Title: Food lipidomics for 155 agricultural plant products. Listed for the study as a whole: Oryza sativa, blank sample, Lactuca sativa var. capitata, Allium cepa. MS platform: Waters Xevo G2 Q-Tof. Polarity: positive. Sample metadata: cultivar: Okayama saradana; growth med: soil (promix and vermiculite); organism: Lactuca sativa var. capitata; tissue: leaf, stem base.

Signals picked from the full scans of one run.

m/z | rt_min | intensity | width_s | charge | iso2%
714.5047 | 8.16 | 1.1e3 | 6 | 1 | -
893.5312 | 8.16 | 7.4e2 | 12 | - | -
809.7298 | 8.16 | 7.2e2 | 2 | - | -
1064.9152 | 8.16 | 5.3e2 | 3 | - | -
806.7466 | 8.16 | 3.6e2 | 4 | - | -
915.8421 | 8.16 | 3.6e2 | 1 | - | -
925.8171 | 8.16 | 3.2e2 | 4 | - | -
879.7702 | 8.16 | 3.0e2 | 3 | - | -
766.6449 | 8.16 | 7.2e2 | 4 | - | -
794.7141 | 8.16 | 6.1e2 | 3 | - | -
695.4806 | 8.16 | 4.5e2 | 3 | - | -
910.7864 | 8.16 | 4.4e2 | 4 | - | -
907.4992 | 8.16 | 3.8e2 | 3 | - | -
994.8571 | 8.16 | 3.5e2 | 3 | - | -
809.5421 | 8.16 | 3.4e2 | 3 | - | -
1023.8941 | 8.17 | 1.5e3 | 6 | 1 | -
907.5206 | 8.17 | 6.6e2 | 4 | - | -
129.1015 | 8.17 | 4.1e2 | 3 | - | -
892.5420 | 8.17 | 3.7e2 | 4 | - | -
334.2651 | 8.17 | 3.4e2 | 6 | - | -
890.0427 | 8.18 | 1.4e3 | 5 | 2 | -
404.7726 | 8.18 | 3.7e2 | 6 | - | -
535.4174 | 8.18 | 3.1e2 | 3 | - | -
601.5583 | 8.19 | 1.1e3 | 5 | 1 | -
916.8155 | 8.19 | 9.7e2 | 4 | - | -
149.0253 | 8.19 | 6.3e2 | 14 | - | -
538.4461 | 8.19 | 6.0e2 | 3 | - | -
886.7880 | 8.19 | 5.9e2 | 4 | - | -
876.7726 | 8.19 | 5.2e2 | 2 | - | -
851.7130 | 8.19 | 4.1e2 | 3 | - | -
988.8572 | 8.20 | 1.2e3 | 5 | 1 | 37
887.7860 | 8.20 | 7.2e2 | 3 | - | -
928.8041 | 8.20 | 4.5e2 | 5 | - | -
876.8145 | 8.20 | 3.4e2 | 4 | - | -
893.6825 | 8.21 | 6.5e2 | 6 | - | -
170.1268 | 8.21 | 5.6e2 | 5 | - | -
566.5939 | 8.21 | 4.8e2 | 3 | - | -
946.8097 | 8.21 | 3.2e2 | 5 | 1 | -
1002.8641 | 8.22 | 7.4e2 | 7 | 1 | -
894.6996 | 8.22 | 6.1e2 | 5 | - | -
709.7318 | 8.22 | 5.5e2 | 4 | - | -
912.7751 | 8.22 | 3.7e2 | 11 | - | -
886.8018 | 8.22 | 3.3e2 | 5 | - | -
960.8249 | 8.22 | 3.3e2 | 8 | - | -
691.7057 | 8.23 | 1.4e3 | 8 | - | -
942.8050 | 8.23 | 1.1e3 | 8 | 1 | -
886.7680 | 8.23 | 5.6e2 | 7 | - | -
654.6419 | 8.23 | 4.8e2 | 5 | - | -
873.6438 | 8.23 | 4.1e2 | 6 | - | -
809.7632 | 8.23 | 4.0e2 | 5 | - | -
655.6363 | 8.23 | 3.6e2 | 5 | - | -
565.5892 | 8.24 | 1.5e3 | 7 | - | -
876.7883 | 8.24 | 8.2e2 | 4 | - | -
190.9596 | 8.24 | 7.0e2 | 19 | - | -
139.1235 | 8.24 | 6.1e2 | 5 | - | -
167.0361 | 8.24 | 3.2e2 | 4 | - | -
956.8287 | 8.24 | 3.1e2 | 4 | - | -
665.6939 | 8.25 | 6.6e2 | 7 | - | -
673.6832 | 8.25 | 6.3e2 | 5 | 1 | -
654.6170 | 8.25 | 4.7e2 | 11 | - | -
691.4812 | 8.25 | 4.5e2 | 3 | - | -
695.4574 | 8.25 | 4.1e2 | 5 | - | -
895.5756 | 8.25 | 3.1e2 | 8 | - | -
926.8273 | 8.27 | 9.4e2 | 5 | - | -
919.6984 | 8.27 | 4.1e2 | 7 | - | -
835.7509 | 8.27 | 4.1e2 | 6 | - | -
647.6630 | 8.27 | 3.4e2 | 4 | - | -
673.4802 | 8.27 | 3.1e2 | 8 | - | -
903.7454 | 8.28 | 1.1e3 | 7 | 1 | -
1233.8699 | 8.28 | 9.5e2 | 7 | 1 | -
665.6722 | 8.28 | 8.9e2 | 5 | - | -
834.7770 | 8.28 | 8.1e2 | 8 | - | -
835.7643 | 8.28 | 6.5e2 | 6 | - | -
969.8315 | 8.28 | 5.2e2 | 6 | - | -
750.7241 | 8.28 | 5.1e2 | 7 | - | -
766.6504 | 8.28 | 4.5e2 | 8 | - | -
535.4339 | 8.28 | 4.4e2 | 5 | - | -
551.4133 | 8.28 | 4.0e2 | 8 | - | -
169.1396 | 8.28 | 3.6e2 | 5 | - | -
1029.8691 | 8.28 | 3.5e2 | 6 | - | -
764.7137 | 8.30 | 1.1e3 | 5 | 1 | -
1231.8556 | 8.30 | 1.1e3 | 7 | - | -
811.5479 | 8.30 | 9.5e2 | 6 | - | -
763.6983 | 8.30 | 7.6e2 | 6 | - | -
992.8724 | 8.30 | 6.0e2 | 7 | - | -
478.4455 | 8.30 | 5.4e2 | 7 | - | -
494.4781 | 8.32 | 1.1e3 | 6 | - | -
763.7107 | 8.32 | 9.0e2 | 5 | - | -
796.7411 | 8.32 | 8.5e2 | 9 | 1 | -
758.5672 | 8.32 | 7.6e2 | 8 | - | -
992.8437 | 8.32 | 7.6e2 | 6 | - | -
322.2685 | 8.32 | 6.6e2 | 5 | 2 | -
704.6232 | 8.32 | 4.9e2 | 9 | - | -
1542.1954 | 8.32 | 3.5e2 | 7 | - | -
494.4706 | 8.34 | 1.5e3 | 4 | - | -
813.5521 | 8.34 | 9.5e2 | 6 | 1 | -
812.5552 | 8.34 | 8.3e2 | 6 | - | -
1232.8400 | 8.34 | 8.3e2 | 8 | - | -
782.5691 | 8.34 | 6.7e2 | 8 | - | -
860.7760 | 8.34 | 5.4e2 | 5 | - | -
